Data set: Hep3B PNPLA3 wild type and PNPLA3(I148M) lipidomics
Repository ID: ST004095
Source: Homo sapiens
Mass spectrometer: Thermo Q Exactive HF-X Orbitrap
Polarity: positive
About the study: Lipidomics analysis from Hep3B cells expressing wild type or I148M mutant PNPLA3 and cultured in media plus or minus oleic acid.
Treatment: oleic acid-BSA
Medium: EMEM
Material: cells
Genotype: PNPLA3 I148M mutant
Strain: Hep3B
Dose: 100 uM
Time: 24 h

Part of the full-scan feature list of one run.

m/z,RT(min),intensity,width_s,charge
884.544,7.45,3.4e6,6,1
385.274,7.45,2.1e6,6,1
725.688,7.45,1.2e6,39,-
867.517,7.45,7.0e5,6,1
722.533,7.51,6.0e5,11,1
726.689,7.51,5.8e5,29,1
606.449,7.54,1.8e6,13,-
564.402,7.54,1.4e6,6,1
673.528,7.57,2.2e6,14,1
607.453,7.59,6.4e5,14,-
774.564,7.65,7.0e5,18,1
538.387,7.70,6.2e5,6,1
876.801,7.79,1.1e6,4,1
902.817,7.79,1.1e6,4,1
850.785,7.79,6.1e5,4,1
836.544,7.87,6.9e5,7,1
720.517,8.03,7.1e5,14,1
661.528,8.12,1.4e6,13,1
822.565,8.20,7.0e5,19,1
676.491,8.21,7.0e5,22,1
798.564,8.32,9.7e5,22,-
776.579,8.38,1.7e6,19,1
719.570,8.38,1.2e6,15,-
748.547,8.39,6.5e5,33,-
687.544,8.48,1.0e6,21,1
874.544,8.48,6.3e5,5,1
752.522,8.50,3.3e6,14,1
850.251,8.50,9.3e5,5,1
824.580,8.50,6.8e5,37,1
469.365,8.55,1.2e6,7,1
271.152,8.55,7.7e5,209,-
429.373,8.56,1.8e6,7,-
430.380,8.56,1.6e6,8,1
448.391,8.56,9.9e5,8,1
717.554,8.58,2.6e6,11,1
679.575,8.70,1.4e6,24,1
639.582,8.71,1.2e6,25,1
812.544,8.71,9.0e5,6,1
498.452,8.72,6.3e5,8,1
520.434,8.72,6.3e5,7,1
566.454,8.74,1.3e6,20,-
1022.662,8.74,8.9e5,7,1
657.593,8.75,4.8e6,26,1
736.491,8.75,1.1e6,8,1
674.620,8.75,6.9e5,27,-
597.488,8.77,6.4e5,5,1
874.544,8.77,6.0e5,5,1
780.545,8.79,1.9e6,35,-
659.600,8.82,6.5e5,26,-
352.246,8.82,6.1e5,60,-
803.521,8.88,1.1e6,7,1
821.532,8.89,6.2e6,7,1
900.559,8.89,5.9e6,6,1
623.503,8.89,4.9e6,6,1
843.514,8.89,3.4e6,8,1
883.533,8.89,2.0e6,5,1
702.506,8.89,1.8e6,38,1
637.624,8.89,1.3e6,25,1
530.455,8.89,6.5e5,7,1
697.525,8.91,4.5e6,9,1
750.564,8.91,2.3e6,10,1
905.515,8.91,9.8e5,6,1
878.569,8.91,7.4e5,10,1
712.527,8.91,6.6e5,13,1
722.533,8.92,6.2e5,13,-
848.580,8.97,6.3e5,10,1
772.549,9.01,6.4e5,15,-
679.575,9.03,1.3e6,26,1
808.513,9.07,7.8e5,11,1
674.620,9.07,6.3e5,33,-
658.596,9.12,1.9e6,40,1
639.583,9.12,1.0e6,31,-
531.408,9.12,6.2e5,11,1
1153.720,9.14,1.2e6,6,1
683.608,9.17,2.4e6,66,-
311.258,9.17,1.2e6,15,1
800.520,9.17,7.6e5,14,1
657.592,9.18,4.0e6,42,-
700.489,9.18,2.6e6,12,1
764.544,9.18,2.1e6,14,1
798.565,9.18,1.3e6,15,1
637.625,9.18,9.4e5,29,1
747.517,9.18,8.5e5,8,1
696.159,9.18,7.0e5,6,-
707.022,9.18,6.7e5,6,-
736.491,9.20,6.3e6,7,1
728.522,9.20,4.2e6,60,1
814.559,9.20,2.2e6,7,1
361.273,9.20,1.0e6,5,1
684.612,9.21,1.1e6,82,-
739.515,9.21,6.9e5,10,-
659.513,9.23,9.1e5,11,1
780.533,9.24,1.5e6,4,1
824.580,9.26,9.2e5,18,-
854.569,9.27,2.5e6,14,1
1010.663,9.27,8.4e5,7,1
766.538,9.29,2.0e6,15,1
634.480,9.29,6.7e5,15,1
840.574,9.30,1.3e6,8,1
387.289,9.30,5.7e5,8,1
